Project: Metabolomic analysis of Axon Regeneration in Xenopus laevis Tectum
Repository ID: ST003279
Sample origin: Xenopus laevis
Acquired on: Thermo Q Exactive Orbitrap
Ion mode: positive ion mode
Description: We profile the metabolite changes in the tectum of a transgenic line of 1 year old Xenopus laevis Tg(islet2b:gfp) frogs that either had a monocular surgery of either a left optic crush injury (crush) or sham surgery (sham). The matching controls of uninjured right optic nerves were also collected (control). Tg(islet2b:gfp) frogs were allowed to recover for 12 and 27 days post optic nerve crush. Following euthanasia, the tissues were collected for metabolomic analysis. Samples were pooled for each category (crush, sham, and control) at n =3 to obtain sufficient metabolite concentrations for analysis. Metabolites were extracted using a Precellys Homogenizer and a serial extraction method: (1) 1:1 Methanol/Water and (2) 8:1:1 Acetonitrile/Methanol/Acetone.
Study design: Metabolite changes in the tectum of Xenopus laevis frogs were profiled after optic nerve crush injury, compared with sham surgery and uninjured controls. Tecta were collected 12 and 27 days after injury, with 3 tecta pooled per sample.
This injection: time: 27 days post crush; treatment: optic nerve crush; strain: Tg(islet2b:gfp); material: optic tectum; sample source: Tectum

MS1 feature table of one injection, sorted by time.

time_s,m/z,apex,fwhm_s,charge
787,597.3380,2.4e5,4,1
787,105.1042,2.3e5,3,-
787,337.1454,2.2e5,7,-
787,620.4349,2.2e5,4,1
787,119.1179,2.2e5,7,-
787,121.0162,2.2e5,3,-
787,146.9800,2.1e5,3,-
787,553.3122,2.1e5,4,1
787,685.3904,1.9e5,4,1
787,81.9883,1.9e5,3,-
787,308.2422,1.9e5,4,1
787,532.3829,1.9e5,4,-
787,493.3121,1.8e5,4,1
787,576.4090,1.8e5,4,1
787,208.0389,1.8e5,9,-
787,488.3566,1.7e5,4,1
787,312.2887,1.6e5,6,-
787,114.1278,1.6e5,7,-
787,537.3383,1.6e5,4,-
787,641.3646,1.6e5,7,1
787,336.2734,1.6e5,4,1
787,193.1332,1.5e5,7,-
787,139.1227,1.5e5,7,-
787,349.1823,1.5e5,7,1
787,182.1900,1.5e5,7,-
787,664.4612,1.5e5,4,1
787,453.2084,1.4e5,4,1
787,344.2269,1.4e5,4,-
787,330.3146,1.3e5,4,-
787,409.1823,1.3e5,7,1
787,87.0921,1.3e5,6,-
787,300.2008,1.3e5,4,-
787,280.2991,1.2e5,4,-
787,94.0654,1.2e5,4,-
787,321.1301,1.2e5,7,-
787,625.3906,1.2e5,7,1
787,279.0831,1.2e5,6,-
787,581.3644,1.2e5,7,-
787,388.2528,1.2e5,4,1
787,85.0765,1.1e5,12,-
787,371.0912,1.1e5,4,1
787,497.2345,1.1e5,4,-
787,141.1383,1.1e5,4,-
787,108.0809,1.1e5,7,-
787,228.0070,1.0e5,9,-
787,268.2111,1.0e5,4,-
787,348.3251,1.0e5,8,-
787,437.2346,1.0e5,3,-
787,222.1695,1.0e5,9,-
787,729.4162,1.0e5,4,-
787,294.9381,9.8e4,7,-
787,101.1077,9.6e4,8,-
787,340.3200,9.3e4,4,-
787,122.0964,9.2e4,7,-
787,374.3406,9.0e4,4,-
787,198.0868,9.0e4,10,-
787,138.1218,8.8e4,5,-
787,432.2792,8.7e4,7,-
787,150.1274,8.7e4,4,-
787,368.3513,8.6e4,4,1
787,141.1019,8.5e4,7,-
787,752.5139,8.3e4,6,1
787,270.2784,8.3e4,8,-
787,228.2681,8.2e4,4,-
787,318.2781,8.1e4,4,-
787,254.2835,8.1e4,7,-
787,127.1229,7.9e4,8,-
787,160.1328,7.8e4,4,-
787,302.2834,7.8e4,6,-
787,136.1118,7.7e4,4,-
787,80.9936,7.7e4,6,-
787,449.2859,7.6e4,7,-
787,158.1536,7.4e4,4,-
787,368.4241,7.3e4,7,-
787,114.0662,7.3e4,4,-
787,116.1434,7.3e4,7,-
787,773.4426,7.1e4,5,1
787,318.2914,6.9e4,7,-
787,277.1041,6.9e4,7,-
787,106.0653,6.7e4,8,-
787,120.0808,6.7e4,6,-
787,444.3306,6.6e4,4,-
787,270.3147,6.5e4,9,-
787,370.3668,6.4e4,3,-
787,75.0940,6.4e4,12,-
787,585.2867,6.4e4,6,-
787,294.2784,6.2e4,6,-
787,328.2319,6.1e4,5,-
787,495.0892,6.0e4,8,-
787,388.3927,5.9e4,9,-
787,342.1009,5.9e4,4,-
787,476.3052,5.9e4,7,-
787,188.1641,5.8e4,6,-
787,669.4163,5.8e4,7,-
787,169.1696,5.7e4,7,-
787,425.2859,5.6e4,4,-
787,109.0762,5.5e4,5,-
787,174.1485,5.5e4,6,-
787,358.3457,5.5e4,5,-
787,479.0943,5.5e4,6,-
787,430.9125,5.4e4,8,-
787,128.1432,5.4e4,9,-
787,796.5394,5.4e4,6,-
787,356.3148,5.2e4,4,-
787,405.0522,5.1e4,8,-
787,215.9829,5.0e4,9,-
787,713.4425,5.0e4,7,-
794,217.1041,4.7e5,4,-
794,116.1070,3.9e5,4,-
794,155.1441,3.8e5,4,-
794,132.1017,3.8e5,4,-
794,337.1454,3.6e5,4,1
794,261.1302,3.6e5,4,-
794,296.2939,3.5e5,4,1
794,125.1072,3.2e5,4,-
794,144.9818,3.2e5,4,-
794,342.3357,3.1e5,4,1
794,119.1179,3.1e5,4,-
794,576.4091,3.1e5,4,1
794,597.3381,3.0e5,4,1
794,215.1249,3.0e5,4,1
794,121.0162,3.0e5,4,-
794,87.1002,3.0e5,4,-
794,305.1561,3.0e5,4,-
794,255.1559,2.9e5,4,-
794,226.9508,2.9e5,4,-
794,277.1132,2.7e5,4,1
794,87.0921,2.7e5,4,-
794,130.1589,2.6e5,4,-
794,153.1382,2.6e5,4,-
794,641.3642,2.5e5,4,1
794,296.2423,2.4e5,4,1
794,95.0607,2.4e5,4,-
794,685.3910,2.3e5,4,1
794,409.1822,2.3e5,4,-
794,453.2083,2.3e5,4,-
794,553.3121,2.2e5,4,1
794,139.1227,2.2e5,4,-
794,100.1123,2.2e5,4,-
794,97.0763,2.2e5,4,-
794,81.0452,2.1e5,4,-
794,493.3120,2.1e5,4,1
794,202.1797,2.1e5,4,-
794,196.2055,2.1e5,4,1
794,205.1906,2.0e5,4,-
794,240.1798,2.0e5,4,1
794,346.3094,2.0e5,4,1
794,664.4610,2.0e5,4,1
794,81.9883,2.0e5,4,-
794,250.2006,2.0e5,4,-
794,193.1331,2.0e5,4,-
794,331.2081,1.9e5,4,1
794,115.1230,1.8e5,4,-
794,365.1563,1.8e5,4,-
794,620.4351,1.8e5,4,1
794,532.3828,1.8e5,4,1
794,393.2084,1.8e5,4,-
794,222.1694,1.8e5,4,-
794,312.2887,1.8e5,4,-
794,308.2421,1.7e5,4,-
794,127.1228,1.7e5,4,-
794,114.1277,1.6e5,4,-
794,89.1158,1.6e5,4,-
794,294.9380,1.6e5,4,-
794,146.9800,1.6e5,4,-
794,729.4168,1.5e5,4,1
794,371.0912,1.5e5,4,-
794,268.2111,1.5e5,4,-
794,321.1301,1.5e5,4,-
794,509.2864,1.5e5,4,-
794,349.1822,1.5e5,4,-
794,318.2913,1.5e5,5,-
794,270.2784,1.4e5,4,-
794,537.3383,1.4e5,4,-
794,338.1406,1.4e5,5,-
794,336.2734,1.4e5,4,-
794,123.0790,1.4e5,4,-
794,488.3567,1.4e5,4,-
794,581.3641,1.4e5,5,-
794,208.0388,1.3e5,6,-
794,708.4874,1.3e5,4,1
794,254.2834,1.3e5,4,-
794,132.0030,1.3e5,4,-
794,141.1383,1.3e5,4,-
794,330.3145,1.3e5,4,-
794,437.2344,1.2e5,4,-
794,150.1274,1.2e5,4,-
794,388.2529,1.2e5,4,-
794,182.1899,1.2e5,4,-
794,432.2792,1.2e5,4,-
794,168.1128,1.1e5,4,-
794,497.2344,1.1e5,4,-
794,122.0963,1.1e5,4,-
794,368.3513,1.1e5,4,-
794,300.2008,1.1e5,4,-
794,108.0809,1.1e5,4,-
794,541.2602,1.1e5,4,-
794,391.1922,1.1e5,5,-
794,169.1332,1.0e5,4,-
794,495.0896,1.0e5,4,-
794,314.3042,1.0e5,4,-
794,160.1328,1.0e5,4,-
794,280.2991,1.0e5,4,-
794,118.0862,9.9e4,4,-
794,302.2833,9.9e4,4,-
794,120.0807,9.9e4,4,-
794,289.1402,9.9e4,4,-
794,228.2681,9.7e4,4,-
794,344.2268,9.6e4,4,-
794,326.3771,9.6e4,4,-
794,226.0115,9.5e4,4,-
794,277.1040,9.5e4,4,-
794,374.3408,9.3e4,4,-
794,669.4167,9.3e4,5,-
794,251.1846,9.2e4,4,-
794,141.1019,9.1e4,4,-
794,328.2319,9.0e4,4,-
794,368.4242,9.0e4,4,-
794,242.9248,8.9e4,4,-
794,380.2124,8.9e4,5,-
794,196.1440,8.8e4,4,-
794,340.3200,8.7e4,4,-
794,116.1434,8.7e4,4,-
794,348.3250,8.6e4,4,-
794,752.5132,8.5e4,4,-
794,481.2607,8.4e4,4,-
794,713.4419,8.3e4,8,-
794,212.1487,8.3e4,4,-
794,476.3053,8.2e4,4,-
794,387.0860,7.9e4,4,-
794,389.1764,7.9e4,5,-
794,405.2600,7.8e4,6,-
794,444.3305,7.7e4,4,-
794,342.1010,7.7e4,5,-
794,132.0765,7.7e4,5,-
794,233.0779,7.6e4,4,-
794,356.3148,7.6e4,5,-
794,85.0764,7.6e4,5,-
794,318.2782,7.5e4,4,-
794,188.1641,7.5e4,4,-
794,773.4422,7.5e4,4,-
794,520.3311,7.5e4,5,-
794,101.1076,7.4e4,5,-
794,158.1536,7.4e4,4,-
794,270.3147,7.2e4,5,-
794,625.3898,7.1e4,4,-
794,106.0652,7.0e4,4,-
794,449.2860,6.9e4,4,-
794,425.2860,6.9e4,7,-
794,193.1808,6.9e4,4,-
794,310.9118,6.7e4,5,-
794,388.3924,6.7e4,5,-
794,362.9251,6.6e4,5,-
794,198.0869,6.4e4,7,-
794,158.9637,6.4e4,5,-
794,516.3881,6.3e4,4,-
794,156.0418,6.2e4,4,-
794,90.0917,6.2e4,4,-
794,428.3356,6.2e4,4,-
794,87.6996,6.1e4,4,-
794,128.1432,6.0e4,5,-
794,136.1118,6.0e4,4,-
794,138.1217,5.9e4,4,-
794,465.2598,5.9e4,5,-
794,372.2582,5.8e4,6,-
794,228.0069,5.8e4,7,-
794,472.3621,5.8e4,4,-
794,271.1507,5.7e4,5,-
794,114.0663,5.5e4,4,-
794,183.1619,5.5e4,4,-
794,329.1716,5.5e4,4,-
794,148.1328,5.5e4,5,-
794,370.3668,5.5e4,4,-
794,626.3935,5.4e4,7,-
794,320.2938,5.3e4,6,-
794,117.1022,5.2e4,4,-
794,294.2784,5.2e4,5,-
794,354.2837,5.1e4,6,-
794,183.1488,5.1e4,6,-
794,122.0811,5.1e4,5,-
794,341.2652,5.0e4,7,-
794,221.1854,4.9e4,5,-
799,88.1124,2.3e5,4,-
799,83.0608,1.7e5,4,-
799,102.1279,1.5e5,5,-
799,79.9901,1.2e5,3,-
801,167.1539,2.6e5,9,1
803,337.1454,4.9e4,8,1
805,332.3301,4.4e5,8,1
805,352.1815,4.0e5,5,1
805,83.0608,3.9e5,3,1
805,79.9902,3.7e5,3,1
805,279.0925,3.5e5,8,1
805,298.3096,3.3e5,8,1
805,144.9818,3.0e5,8,-
805,324.1503,2.7e5,4,1
805,203.1750,2.6e5,5,1
805,282.3147,2.3e5,5,1
805,273.1664,2.1e5,8,1
805,75.1003,2.1e5,4,-
805,146.1172,2.0e5,6,1
805,304.2989,1.9e5,8,1
805,87.1002,1.6e5,3,-
805,300.3253,1.6e5,5,1
805,256.2991,1.4e5,8,1
805,111.0918,1.4e5,4,-
805,263.0882,1.4e5,5,1
805,360.3613,1.4e5,8,1
805,353.1443,1.4e5,8,1
805,118.1226,1.3e5,8,1
805,100.1123,1.3e5,4,-
805,146.9800,1.2e5,9,1
805,103.0949,1.2e5,3,1
805,132.1017,9.5e4,9,1
805,217.1041,9.4e4,8,1
805,155.1441,9.1e4,8,-
805,130.1588,8.4e4,8,-
805,240.1799,8.4e4,5,-
805,81.0452,8.4e4,4,-
805,123.0791,8.3e4,4,-
805,296.2424,8.3e4,5,-
805,205.1906,8.3e4,4,-
805,313.1975,8.1e4,8,1
805,116.1070,8.0e4,9,1
805,215.1249,8.0e4,8,-
805,97.0763,7.3e4,4,-
805,153.1383,7.1e4,5,-
805,296.2940,7.1e4,8,1
805,125.1072,7.0e4,9,-
805,342.3356,6.9e4,8,1
805,196.2055,6.7e4,8,1
805,95.0607,6.4e4,4,-
805,114.1278,6.1e4,4,-
805,277.1133,6.1e4,9,-
805,119.1179,6.1e4,9,-
805,193.1331,6.0e4,8,-
805,250.2006,5.7e4,5,-
805,305.1562,5.5e4,6,1
805,576.4091,5.4e4,5,1
805,139.1227,5.4e4,8,-
805,641.3645,5.2e4,5,1
805,308.2422,5.2e4,8,1
805,346.3094,5.2e4,8,1
805,261.1301,5.1e4,9,-
805,344.2270,5.1e4,5,-
805,664.4612,4.9e4,5,1
811,88.1124,3.0e5,4,-
811,105.1105,2.6e5,4,-
811,83.0608,1.2e5,5,-
811,75.1003,6.2e4,4,-
818,167.1538,1.6e5,8,-
818,111.0917,4.9e4,4,-
821,102.0915,2.3e5,5,-
821,83.0608,6.1e4,4,-
827,118.1226,1.6e5,3,-
830,273.1665,4.5e5,3,1
830,79.9902,4.4e5,4,1
830,324.1503,3.0e5,3,1
830,313.1977,1.6e5,3,1
830,261.1302,1.2e5,3,-
830,87.0920,1.1e5,5,-
830,215.1250,1.1e5,3,1
830,576.4091,1.0e5,3,1
830,240.1800,9.9e4,3,1
830,296.2425,9.8e4,3,1
830,620.4353,9.6e4,3,1
830,114.1278,9.2e4,3,-
830,532.3831,9.0e4,3,1
830,205.1907,8.7e4,3,-
830,336.2734,8.3e4,3,1
830,349.1824,8.2e4,4,1
830,337.1455,8.0e4,4,1
830,202.1797,7.9e4,4,-
830,331.2081,7.7e4,3,1
830,255.1560,7.7e4,4,1
830,493.3123,7.2e4,4,1
830,226.0116,6.8e4,4,-
830,344.2271,6.7e4,3,-
830,537.3384,6.6e4,3,1
830,708.4873,6.5e4,3,1
830,121.0161,5.9e4,4,-
830,300.2009,5.6e4,3,-
830,581.3645,5.6e4,3,1
830,509.2863,5.5e4,3,1
830,250.2007,5.4e4,3,-
830,625.3906,5.3e4,4,1
830,432.2791,5.2e4,3,1
831,203.1750,4.0e5,3,1
831,304.2991,3.9e5,3,1
831,111.0918,3.7e5,3,1
831,75.1003,3.6e5,3,-
831,263.0882,3.6e5,3,1
831,118.1227,3.6e5,3,1
831,256.2992,3.1e5,3,1
831,144.9819,3.0e5,4,1
831,300.3253,2.9e5,3,1
831,132.1018,2.9e5,3,1
831,353.1444,2.8e5,3,1
831,360.3615,2.7e5,3,1
831,155.1442,2.5e5,3,1
